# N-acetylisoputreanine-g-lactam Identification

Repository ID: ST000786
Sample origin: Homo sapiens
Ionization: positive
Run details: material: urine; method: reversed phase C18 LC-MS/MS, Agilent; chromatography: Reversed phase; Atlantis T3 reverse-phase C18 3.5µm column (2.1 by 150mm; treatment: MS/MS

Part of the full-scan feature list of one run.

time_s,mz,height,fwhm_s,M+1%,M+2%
199,130.093,2.5e3,15,-,-
203,101.061,2.8e3,123,-,-
203,89.064,1.5e3,36,-,-
203,99.046,1.4e3,123,-,-
206,145.049,2.9e3,32,-,-
206,123.062,2.7e3,56,-,-
206,181.074,1.9e3,43,-,-
206,96.046,1.7e3,55,-,-
206,131.072,1.3e3,20,-,-
208,130.088,2.6e3,20,-,-
213,107.025,2.0e3,113,-,-
215,217.191,1.4e3,79,-,-
217,105.047,1.5e3,17,-,-
219,153.067,1.7e3,17,-,-
219,173.985,1.5e3,159,-,-
221,134.097,2.7e3,91,-,-
221,212.957,1.4e3,47,-,-
223,117.067,2.3e3,28,-,-
225,139.052,1.8e3,81,-,-
225,61.279,1.4e3,38,-,-
227,154.066,1.3e3,16,-,-
229,84.037,2.1e3,32,-,-
231,123.063,2.3e3,38,-,-
231,105.039,2.1e3,70,-,-
231,202.050,1.4e3,53,-,-
233,113.062,2.1e3,115,-,-
233,96.047,1.5e3,106,-,-
233,137.076,1.5e3,17,-,-
233,131.074,1.5e3,42,-,-
233,189.055,1.3e3,19,-,-
236,102.057,2.6e3,134,-,-
236,160.096,1.4e3,55,-,-
238,120.963,1.5e3,40,-,-
240,110.030,2.1e3,23,-,-
240,212.962,1.4e3,28,-,-
242,201.159,2.3e3,17,-,-
242,110.058,1.8e3,23,-,-
244,138.063,1.6e3,104,-,-
248,116.106,2.2e3,19,-,-
248,99.092,1.5e3,17,-,-
250,117.068,3.0e3,37,-,-
252,129.103,1.9e3,34,-,-
252,181.072,1.9e3,17,-,-
252,207.114,1.6e3,62,-,-
253,219.209,2.3e3,120,-,-
253,100.297,2.0e3,201,-,-
253,100.323,1.8e3,94,-,-
253,61.278,1.4e3,17,-,-
253,111.057,1.4e3,27,-,-
255,189.053,1.5e3,34,-,-
259,98.061,2.5e3,112,-,-
259,183.147,2.3e3,17,-,-
261,105.036,2.0e3,28,-,-
261,152.091,1.6e3,44,-,-
261,97.040,1.5e3,53,-,-
261,133.097,1.4e3,19,-,-
263,117.069,2.2e3,17,-,-
263,176.996,1.5e3,27,-,-
263,89.067,1.3e3,28,-,-
267,84.088,2.0e3,290,-,-
267,61.272,1.3e3,17,-,-
272,159.068,2.1e3,21,-,-
272,183.089,1.4e3,17,-,-
274,116.108,2.7e3,119,-,-
274,143.117,1.8e3,19,-,-
274,111.055,1.6e3,17,-,-
274,131.071,1.4e3,19,-,-
276,101.061,2.6e3,57,-,-
276,89.063,1.5e3,64,-,-
276,168.070,1.3e3,17,-,-
278,84.041,2.1e3,15,-,-
278,61.247,1.4e3,15,-,-
282,123.063,2.5e3,82,-,-
284,139.055,1.8e3,61,-,-
284,152.089,1.4e3,15,-,-
286,134.098,2.6e3,90,-,-
286,207.114,1.8e3,79,-,-
288,207.110,1.7e3,27,-,-
289,61.168,3.0e3,17,-,-
289,163.044,2.8e3,140,-,-
291,131.074,1.4e3,23,-,-
295,61.232,1.7e3,21,-,-
295,97.043,1.6e3,51,-,-
301,84.038,2.1e3,62,-,-
301,272.972,1.8e3,55,-,-
301,131.983,1.4e3,117,-,-
303,130.087,2.3e3,23,-,-
305,189.054,1.7e3,34,-,-
305,158.975,1.6e3,126,-,-
305,99.090,1.6e3,36,-,-
305,181.074,1.6e3,34,-,-
307,117.068,2.6e3,38,-,-
307,111.055,1.5e3,23,-,-
312,160.098,1.5e3,49,-,-
314,61.168,3.0e3,23,-,-
314,110.042,2.4e3,32,-,-
314,138.063,1.5e3,42,-,-
316,87.046,1.4e3,103,-,-
316,183.090,1.4e3,24,-,-
318,73.064,1.9e3,39,-,-
